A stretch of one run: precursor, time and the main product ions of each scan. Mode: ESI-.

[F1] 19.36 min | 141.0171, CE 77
mass        rel_int (%)
-----------------------
59.014      100

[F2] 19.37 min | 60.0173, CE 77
mass        rel_int (%)
-----------------------
59.985      1
60.017      100

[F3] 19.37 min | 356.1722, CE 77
mass        rel_int (%)
-----------------------
111.452     100
314.463     94

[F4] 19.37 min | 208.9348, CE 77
mass        rel_int (%)
-----------------------
61.801      87
67.420      91
68.232      94
69.430      81
77.181      100
89.472      84
157.751     97

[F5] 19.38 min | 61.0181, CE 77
mass        rel_int (%)
-----------------------
60.993      2
61.018      100

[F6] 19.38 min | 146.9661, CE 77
mass        rel_int (%)
-----------------------
45.994      5
61.988      100

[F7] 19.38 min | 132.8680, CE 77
mass        rel_int (%)
-----------------------
41.015      10
65.015      24
91.031      10
106.041     15
132.868     100

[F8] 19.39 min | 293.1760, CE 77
mass        rel_int (%)
-----------------------
71.014      5
96.960      4
192.117     6
220.147     48
221.155     100
236.106     60
293.180     5

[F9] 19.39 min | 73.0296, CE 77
mass        rel_int (%)
-----------------------
57.237      3
73.030      100

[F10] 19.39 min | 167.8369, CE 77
mass        rel_int (%)
-----------------------
55.018      6
95.474      8
132.868     100
167.837     9

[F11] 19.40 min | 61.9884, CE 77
mass        rel_int (%)
-----------------------
45.994      6
61.988      100

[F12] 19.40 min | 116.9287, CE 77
mass        rel_int (%)
-----------------------
88.968      2
90.010      3
99.926      35
116.929     100

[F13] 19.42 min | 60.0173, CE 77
mass        rel_int (%)
-----------------------
59.014      1
59.985      1
60.017      100

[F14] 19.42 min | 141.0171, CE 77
mass        rel_int (%)
-----------------------
59.014      100

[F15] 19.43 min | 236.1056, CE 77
mass        rel_int (%)
-----------------------
177.093     51
184.880     27
192.116     100
236.106     88

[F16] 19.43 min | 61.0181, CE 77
mass        rel_int (%)
-----------------------
60.993      2
61.018      100

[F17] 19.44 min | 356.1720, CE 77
mass        rel_int (%)
-----------------------
56.975      95
171.094     100

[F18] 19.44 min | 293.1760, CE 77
mass        rel_int (%)
-----------------------
71.014      6
96.960      4
192.116     8
220.147     59
221.155     100
236.106     56
274.882     5
293.179     4

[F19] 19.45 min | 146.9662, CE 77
mass        rel_int (%)
-----------------------
45.994      6
61.988      100
65.978      4

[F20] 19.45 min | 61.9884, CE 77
mass        rel_int (%)
-----------------------
45.994      7
61.988      100

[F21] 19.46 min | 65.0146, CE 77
mass        rel_int (%)
-----------------------
40.707      1
65.015      100

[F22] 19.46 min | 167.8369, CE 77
mass        rel_int (%)
-----------------------
43.608      7
63.337      7
66.020      6
67.521      6
74.493      6
84.788      6
117.255     6
132.868     100
167.837     10

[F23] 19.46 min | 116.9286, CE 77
mass        rel_int (%)
-----------------------
68.909      1
89.947      1
99.926      28
116.929     100

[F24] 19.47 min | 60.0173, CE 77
mass        rel_int (%)
-----------------------
59.985      1
60.017      100

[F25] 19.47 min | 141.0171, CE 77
mass        rel_int (%)
-----------------------
59.014      100

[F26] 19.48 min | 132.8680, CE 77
mass        rel_int (%)
-----------------------
42.163      7
42.192      8
46.399      7
65.015      13
71.564      7
73.477      7
132.868     100

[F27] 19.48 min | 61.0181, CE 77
mass        rel_int (%)
-----------------------
60.993      2
61.018      100

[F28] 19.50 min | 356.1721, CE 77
mass        rel_int (%)
-----------------------
137.911     90
161.425     98
204.918     100

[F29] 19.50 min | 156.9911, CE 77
mass        rel_int (%)
-----------------------
59.014      95
65.015      34
89.015      25
130.041     100

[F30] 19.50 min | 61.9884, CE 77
mass        rel_int (%)
-----------------------
45.994      6
61.988      100

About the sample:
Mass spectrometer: Thermo Orbitrap Exploris 240
Sample: run type: blank; material: Bacterial cells
Study: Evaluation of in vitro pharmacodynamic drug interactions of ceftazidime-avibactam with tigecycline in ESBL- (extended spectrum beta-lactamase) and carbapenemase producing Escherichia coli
